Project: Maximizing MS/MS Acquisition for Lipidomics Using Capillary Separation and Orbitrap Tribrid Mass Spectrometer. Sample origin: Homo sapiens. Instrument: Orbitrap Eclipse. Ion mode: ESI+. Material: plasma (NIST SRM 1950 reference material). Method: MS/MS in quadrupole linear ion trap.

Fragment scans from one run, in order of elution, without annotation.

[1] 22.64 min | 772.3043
69.066 / 17
71.042 / 5
74.013 / 6
83.086 / 15
97.136 / 17
111.100 / 8
184.099 / 32
294.318 / 18
490.100 / 100
533.989 / 40
728.349 / 6

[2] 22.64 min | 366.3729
56.937 / 86
68.961 / 84
71.018 / 66
83.003 / 86
85.004 / 63
95.126 / 59
97.126 / 100
100.086 / 29
100.970 / 61
109.118 / 43
121.135 / 29
123.111 / 30
125.142 / 45
128.082 / 33
135.142 / 64
149.059 / 35
153.068 / 30
163.201 / 35
226.220 / 28
324.296 / 25
331.237 / 45
349.338 / 64

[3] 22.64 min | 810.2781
95.038 / 5
184.058 / 100
185.088 / 13
186.044 / 6
237.292 / 5
549.574 / 14
550.581 / 80

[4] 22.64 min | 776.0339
147.017 / 9
184.034 / 100
185.043 / 22
354.972 / 6
384.752 / 9
400.738 / 6
426.695 / 12
427.129 / 6
441.787 / 6
468.884 / 12
483.790 / 9
511.002 / 38
514.810 / 14
542.796 / 15
552.871 / 5
571.622 / 5
578.954 / 19
591.882 / 8
593.465 / 31
606.058 / 12
716.021 / 18
717.504 / 10

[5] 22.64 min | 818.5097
86.061 / 17
146.945 / 17
162.875 / 19
184.029 / 100
184.992 / 8
267.244 / 10
533.933 / 4
636.515 / 30
695.613 / 72
759.370 / 5
760.449 / 62

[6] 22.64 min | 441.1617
56.924 / 17
69.075 / 9
70.954 / 9
80.921 / 9
83.086 / 10
97.044 / 12
99.098 / 100
102.118 / 8
109.032 / 8
111.075 / 10
127.072 / 8
153.043 / 7
159.009 / 32
181.107 / 17
265.096 / 10
315.157 / 20
341.317 / 7
352.149 / 40
370.701 / 10
381.334 / 45
385.331 / 23
423.247 / 10

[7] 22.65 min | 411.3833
56.985 / 25
69.004 / 37
70.969 / 77
73.971 / 46
81.030 / 87
83.071 / 37
85.035 / 40
95.078 / 100
109.037 / 53
123.140 / 29
135.088 / 15
175.061 / 36
187.065 / 16
201.143 / 30
215.199 / 26
239.165 / 15
257.174 / 55
327.090 / 29
355.135 / 99
355.711 / 34
369.211 / 27
393.242 / 16

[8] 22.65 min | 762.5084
85.947 / 9
95.021 / 5
97.097 / 8
106.901 / 5
118.982 / 6
146.902 / 7
184.145 / 100
184.969 / 16
186.018 / 7
300.975 / 10
421.334 / 5
541.401 / 5
580.488 / 6
606.621 / 5
621.638 / 9
622.499 / 91
623.665 / 5
639.279 / 6
664.539 / 9
665.557 / 6
703.609 / 22
745.484 / 10

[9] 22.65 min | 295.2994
57.016 / 16
73.013 / 19
91.027 / 23
95.121 / 4
221.204 / 5
225.073 / 100
226.978 / 15
277.132 / 5

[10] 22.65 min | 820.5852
86.021 / 13
146.963 / 11
184.006 / 100
368.221 / 7
377.134 / 5
637.489 / 60
696.589 / 15
761.531 / 61

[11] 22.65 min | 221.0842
54.927 / 4
57.014 / 6
69.067 / 4
72.968 / 22
74.997 / 7
91.001 / 20
92.980 / 9
97.036 / 4
120.999 / 6
139.115 / 5
148.933 / 100
177.010 / 10
208.955 / 10

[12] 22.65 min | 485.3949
54.931 / 7
70.040 / 7
102.113 / 5
154.033 / 12
184.111 / 7
201.982 / 6
373.270 / 20
429.230 / 100

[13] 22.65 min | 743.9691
146.942 / 8
184.037 / 45
240.268 / 13
356.773 / 9
371.846 / 6
384.684 / 8
412.828 / 23
427.662 / 14
428.055 / 10
454.811 / 23
469.818 / 25
490.004 / 22
490.442 / 9
496.470 / 7
496.957 / 25
511.778 / 54
525.760 / 8
538.772 / 39
539.131 / 36
578.977 / 11
620.691 / 100
621.281 / 11

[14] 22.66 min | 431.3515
56.928 / 15
71.002 / 15
72.996 / 10
85.103 / 11
91.111 / 9
151.080 / 16
163.096 / 11
164.087 / 12
165.050 / 59
166.105 / 46
167.075 / 100
177.152 / 10
179.135 / 9
189.151 / 9
193.036 / 14
203.092 / 10
205.085 / 8
206.089 / 8
207.070 / 23
221.114 / 12
361.013 / 36
413.364 / 9

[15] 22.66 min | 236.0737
56.046 / 12
57.037 / 30
58.938 / 5
77.018 / 11
95.012 / 59
104.992 / 15
133.108 / 7
135.143 / 6
141.036 / 55
171.028 / 7
177.164 / 4
179.021 / 8
180.180 / 25
208.016 / 6
219.001 / 100

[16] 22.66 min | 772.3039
69.028 / 22
70.994 / 7
73.981 / 8
83.062 / 19
84.054 / 5
98.054 / 7
111.103 / 9
112.149 / 5
184.037 / 70
185.087 / 12
225.025 / 9
239.018 / 8
268.299 / 15
269.295 / 28
294.064 / 6
295.201 / 20
490.042 / 100
491.056 / 73
534.004 / 32
534.958 / 11
535.331 / 5
729.491 / 8

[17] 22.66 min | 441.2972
57.010 / 9
69.045 / 7
81.026 / 10
83.106 / 5
85.087 / 7
95.121 / 9
97.060 / 6
99.067 / 100
109.088 / 11
111.088 / 8
121.091 / 8
135.179 / 8
153.076 / 7
159.127 / 22
181.066 / 11
199.074 / 7
265.284 / 13
315.129 / 16
341.397 / 7
352.067 / 35
381.391 / 20
385.267 / 13

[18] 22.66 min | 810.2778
86.092 / 5
184.038 / 100
184.809 / 16
185.867 / 7
549.371 / 12
550.539 / 13
551.469 / 8
551.802 / 13

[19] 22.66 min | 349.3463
56.966 / 72
67.009 / 20
68.927 / 59
70.964 / 33
80.988 / 43
83.059 / 48
85.089 / 24
95.093 / 51
97.124 / 37
99.093 / 29
109.032 / 41
111.060 / 32
121.093 / 20
123.009 / 29
125.148 / 22
135.082 / 20
147.064 / 100
149.033 / 54
181.150 / 31
223.123 / 21
275.191 / 21
331.240 / 35

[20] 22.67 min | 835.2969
85.937 / 6
97.117 / 4
135.150 / 6
184.073 / 100
185.199 / 13
222.087 / 5
339.259 / 7
489.944 / 13
575.544 / 73
575.997 / 4
577.195 / 4
652.663 / 4

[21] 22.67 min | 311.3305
54.895 / 9
56.986 / 22
69.017 / 24
70.979 / 9
72.996 / 17
81.055 / 6
83.098 / 15
91.029 / 15
95.107 / 4
97.126 / 17
101.058 / 4
109.082 / 5
111.073 / 7
221.103 / 71
225.002 / 32
227.005 / 9
238.960 / 100

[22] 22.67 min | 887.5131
85.990 / 6
100.102 / 6
146.937 / 16
184.119 / 6
441.409 / 34
469.389 / 5
597.529 / 7
619.598 / 100
743.535 / 46
802.631 / 74

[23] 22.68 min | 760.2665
86.018 / 6
184.069 / 100
239.257 / 44
282.280 / 13
299.009 / 7

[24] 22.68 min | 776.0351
184.073 / 65
358.914 / 35
385.779 / 49
426.901 / 40
427.877 / 25
442.716 / 53
468.774 / 31
469.798 / 43
485.986 / 25
510.873 / 27
511.919 / 100
514.799 / 31
515.673 / 29
516.005 / 42
543.916 / 63
579.869 / 63
580.210 / 26
593.238 / 39
594.095 / 27
594.603 / 89
607.003 / 55
717.016 / 62

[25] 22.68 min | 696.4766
119.107 / 6
137.009 / 4
250.152 / 17
262.212 / 100
272.177 / 7
455.134 / 7
504.589 / 8
511.256 / 46
516.507 / 31
516.988 / 5
518.313 / 4
534.352 / 5
567.353 / 62
567.993 / 7
623.040 / 6
623.492 / 64
678.480 / 6
679.435 / 14

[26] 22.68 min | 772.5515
69.017 / 14
70.998 / 6
74.005 / 5
83.054 / 15
111.047 / 7
184.038 / 71
198.104 / 7
225.035 / 4
239.031 / 5
268.315 / 24
294.314 / 15
489.977 / 100
534.102 / 31
728.336 / 4

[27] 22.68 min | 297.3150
54.963 / 58
56.972 / 100
69.011 / 75
71.002 / 36
73.001 / 32
81.034 / 29
83.082 / 48
85.079 / 30
91.061 / 26
95.080 / 19
120.991 / 16
123.094 / 12
133.079 / 27
135.172 / 12
138.964 / 17
224.885 / 41
226.154 / 20
227.067 / 92
228.957 / 21
279.081 / 16
281.032 / 16
283.011 / 29

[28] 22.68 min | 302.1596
54.993 / 13
56.962 / 4
81.100 / 5
99.034 / 100
102.093 / 17
141.120 / 6
163.012 / 9
202.077 / 5
213.088 / 11

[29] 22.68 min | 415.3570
56.986 / 5
71.018 / 4
111.098 / 4
119.143 / 100
120.156 / 67
135.133 / 6
151.029 / 33
151.999 / 15
177.124 / 12
178.106 / 6
191.127 / 8
192.110 / 4
216.132 / 6

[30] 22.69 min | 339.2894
54.945 / 42
56.968 / 96
69.029 / 92
71.070 / 64
81.061 / 55
83.117 / 88
84.074 / 28
95.118 / 77
97.127 / 100
98.116 / 36
107.129 / 24
109.131 / 52
111.062 / 50
114.008 / 23
123.078 / 28
125.065 / 24
135.076 / 37
149.110 / 28
163.192 / 23
283.163 / 98
304.259 / 41
322.276 / 58

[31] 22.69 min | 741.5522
86.071 / 5
184.070 / 31
185.003 / 5
346.053 / 6
346.424 / 6
485.192 / 6
509.728 / 4
558.546 / 49
682.025 / 4
682.480 / 100

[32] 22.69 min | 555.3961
154.951 / 5
313.184 / 10
387.202 / 8
443.271 / 28
499.384 / 100

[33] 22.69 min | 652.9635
356.831 / 10
357.729 / 14
384.786 / 16
385.681 / 36
386.078 / 17
400.819 / 32
401.831 / 19
426.889 / 12
428.019 / 10
442.845 / 33
469.446 / 15
469.842 / 58
484.741 / 36
511.860 / 80
525.215 / 37
526.898 / 83
553.904 / 100
554.353 / 22
581.236 / 56
581.603 / 9
585.999 / 41
637.415 / 50

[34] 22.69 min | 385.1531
57.021 / 14
72.976 / 14
91.032 / 26
99.049 / 12
148.977 / 46
151.136 / 15
167.036 / 18
221.070 / 30
221.835 / 11
223.042 / 30
225.084 / 61
225.979 / 25
227.085 / 100
239.117 / 23
241.116 / 51
245.960 / 15
274.881 / 12
297.123 / 15
298.029 / 14
299.213 / 19
301.005 / 29
331.157 / 75

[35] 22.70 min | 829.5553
86.103 / 11
146.937 / 22
184.074 / 29
624.556 / 16
645.484 / 13
646.533 / 100
770.547 / 41
829.562 / 25

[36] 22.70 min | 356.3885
56.922 / 8
71.069 / 4
73.051 / 5
74.092 / 4
83.033 / 5
90.975 / 5
285.875 / 7
313.967 / 5
314.348 / 100

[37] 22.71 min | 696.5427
119.094 / 10
133.104 / 10
137.106 / 19
137.962 / 7
183.954 / 11
193.131 / 26
239.065 / 8
250.222 / 20
262.315 / 100
264.193 / 9
361.254 / 8
441.124 / 8
472.180 / 6
504.510 / 9
511.254 / 80
516.517 / 28
555.096 / 6
566.979 / 8
567.346 / 62
623.335 / 76
678.598 / 6
679.460 / 29

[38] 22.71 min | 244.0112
54.932 / 79
56.987 / 13
69.042 / 6
73.002 / 31
83.052 / 100
85.047 / 8
103.098 / 4
110.986 / 4
112.063 / 7
113.952 / 4
120.888 / 7
123.099 / 4
129.863 / 6
141.073 / 7
159.961 / 18
163.188 / 5
181.232 / 5
188.060 / 11
197.973 / 8
216.001 / 11
226.152 / 15

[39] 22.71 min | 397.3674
56.996 / 78
66.945 / 48
69.066 / 35
71.065 / 100
81.055 / 73
84.978 / 64
95.076 / 93
109.106 / 42
111.023 / 32
113.053 / 59
119.053 / 72
123.002 / 32
159.029 / 27
161.065 / 28
227.055 / 24
243.220 / 30
341.419 / 25
355.741 / 57
361.155 / 33
369.436 / 57
369.812 / 48
379.283 / 31

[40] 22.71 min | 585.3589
94.971 / 23
102.059 / 28
109.007 / 28
133.140 / 21
183.939 / 24
199.231 / 23
341.405 / 24
347.146 / 27
384.191 / 20
387.203 / 21
402.786 / 19
403.287 / 72
459.279 / 46
473.074 / 36
473.426 / 57
511.079 / 23
525.286 / 19
525.714 / 22
526.350 / 26
529.374 / 100
539.409 / 21
567.422 / 22

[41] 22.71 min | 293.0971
57.050 / 12
58.953 / 7
68.979 / 5
71.015 / 6
81.044 / 7
83.034 / 5
95.121 / 12
96.995 / 6
101.093 / 68
109.113 / 4
110.996 / 6
123.098 / 100
137.049 / 5
148.979 / 36
153.097 / 5
177.103 / 4
181.059 / 5
197.019 / 14
209.094 / 5
233.099 / 4
237.143 / 6
275.051 / 5

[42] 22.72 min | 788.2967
80.997 / 5
83.057 / 5
85.995 / 6
95.023 / 6
97.119 / 5
184.073 / 46
185.016 / 6
267.268 / 57
268.296 / 100
310.306 / 20
311.244 / 40

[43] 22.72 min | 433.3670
56.946 / 37
68.999 / 24
71.060 / 46
81.074 / 9
83.042 / 36
84.993 / 49
95.119 / 9
111.115 / 36
119.126 / 80
120.099 / 36
125.075 / 12
135.135 / 28
136.110 / 15
149.015 / 37
151.013 / 40
163.003 / 8
166.967 / 100
177.019 / 9
191.006 / 12
205.084 / 11
377.080 / 10
415.221 / 15

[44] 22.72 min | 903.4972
287.031 / 100
339.265 / 4
340.393 / 5
625.620 / 12
626.502 / 61

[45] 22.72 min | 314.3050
57.031 / 15
61.995 / 12
71.058 / 9
79.015 / 4
81.044 / 49
85.086 / 6
91.092 / 91
92.081 / 59
99.022 / 15
149.011 / 37
149.944 / 27
225.112 / 100

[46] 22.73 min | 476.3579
73.045 / 5
90.969 / 11
117.031 / 7
148.981 / 40
167.085 / 42
221.176 / 64
225.023 / 73
226.983 / 10
239.061 / 100
280.997 / 13
295.163 / 68
299.035 / 74
312.829 / 4
313.241 / 10
339.271 / 7
355.215 / 5
364.124 / 8
369.160 / 58
381.273 / 38

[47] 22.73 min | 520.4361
74.050 / 6
86.061 / 5
102.075 / 7
104.115 / 59
184.018 / 100
358.954 / 5
429.250 / 14
502.362 / 17

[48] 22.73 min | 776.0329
184.065 / 100
285.104 / 13
299.005 / 7
354.993 / 26
355.311 / 9
387.019 / 7
401.893 / 9
427.678 / 9
429.028 / 23
440.739 / 9
443.884 / 16
470.921 / 28
512.004 / 13
512.913 / 55
516.799 / 22
544.925 / 13
554.965 / 11
566.000 / 10
567.102 / 11
580.844 / 18
608.099 / 24
717.969 / 20

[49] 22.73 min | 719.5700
86.094 / 6
146.825 / 4
167.962 / 5
184.065 / 100
184.987 / 24
186.104 / 11
368.392 / 6
369.353 / 5
409.200 / 5
413.080 / 5
493.304 / 15
497.098 / 6
538.540 / 25
539.494 / 6
549.323 / 43
553.150 / 6
553.465 / 10
605.401 / 58
609.324 / 17
621.658 / 4
661.476 / 62
662.423 / 6

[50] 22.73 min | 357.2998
56.974 / 18
67.034 / 6
68.981 / 11
71.053 / 9
73.011 / 31
81.090 / 8
83.041 / 15
91.027 / 24
95.095 / 10
97.084 / 13
99.069 / 8
107.146 / 8
115.127 / 8
135.087 / 9
247.296 / 8
271.140 / 6
283.127 / 8
285.070 / 8
287.045 / 29
314.314 / 14
315.255 / 100
339.395 / 12

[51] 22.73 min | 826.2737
86.085 / 8
147.053 / 16
183.967 / 21
549.561 / 13
621.488 / 9
643.570 / 100
767.512 / 36

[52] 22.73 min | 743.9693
184.081 / 60
286.309 / 12
356.160 / 12
357.941 / 11
413.670 / 22
427.491 / 16
454.723 / 20
455.926 / 49
469.829 / 18
470.669 / 13
490.187 / 46
490.996 / 16
497.387 / 29
498.015 / 24
502.123 / 12
511.734 / 22
512.910 / 90
538.807 / 23
539.794 / 100
571.989 / 14
579.686 / 41
621.910 / 83

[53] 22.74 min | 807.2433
184.035 / 100
185.078 / 18
230.218 / 23
790.250 / 5

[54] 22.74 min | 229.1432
54.987 / 17
56.980 / 9
67.015 / 6
68.963 / 25
81.022 / 6
83.042 / 10
85.088 / 5
88.104 / 11
95.074 / 11
100.074 / 100
108.132 / 28
108.977 / 9
111.110 / 6
114.000 / 16
115.078 / 12
145.044 / 5
150.931 / 11
159.008 / 6
169.077 / 6
173.032 / 5
183.163 / 7
211.014 / 6

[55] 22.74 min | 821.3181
83.021 / 23
86.095 / 30
135.086 / 11
146.922 / 18
183.814 / 15
184.115 / 100
235.134 / 10
240.140 / 11
265.048 / 15
282.225 / 19
304.185 / 10
338.682 / 10
483.247 / 13
489.987 / 18
490.362 / 11
522.125 / 25
570.558 / 24
638.433 / 33
694.278 / 13
753.574 / 10
762.550 / 12
786.294 / 27

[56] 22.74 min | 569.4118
368.436 / 5
369.345 / 13
401.258 / 4
457.338 / 29
513.416 / 100

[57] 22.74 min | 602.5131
67.035 / 19
69.052 / 18
71.001 / 17
81.084 / 19
83.081 / 19
85.021 / 17
86.030 / 16
95.112 / 31
118.973 / 17
121.049 / 13
123.121 / 15
133.048 / 30
203.198 / 16
313.388 / 34
314.372 / 67
315.263 / 100
316.311 / 48
427.930 / 16
439.272 / 13
469.692 / 14
567.457 / 26
584.470 / 18

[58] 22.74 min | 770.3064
71.004 / 7
81.056 / 11
83.002 / 9
85.057 / 9
86.108 / 6
95.090 / 13
111.086 / 7
137.155 / 5
184.057 / 94
184.990 / 10
266.252 / 9
267.265 / 5
314.301 / 100
328.267 / 10
418.881 / 5
646.495 / 9
711.392 / 4

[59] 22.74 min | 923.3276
84.121 / 20
137.121 / 22
142.065 / 100
184.064 / 37
284.895 / 18
299.244 / 25
327.245 / 18
369.182 / 51
407.206 / 21
448.846 / 36
540.121 / 25
590.165 / 34
609.004 / 40
615.743 / 22
635.908 / 20
639.490 / 19
661.540 / 29
663.429 / 87
680.262 / 22
836.281 / 19
839.099 / 21
877.374 / 45

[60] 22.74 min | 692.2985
86.055 / 14
184.105 / 100
549.912 / 6
674.361 / 5
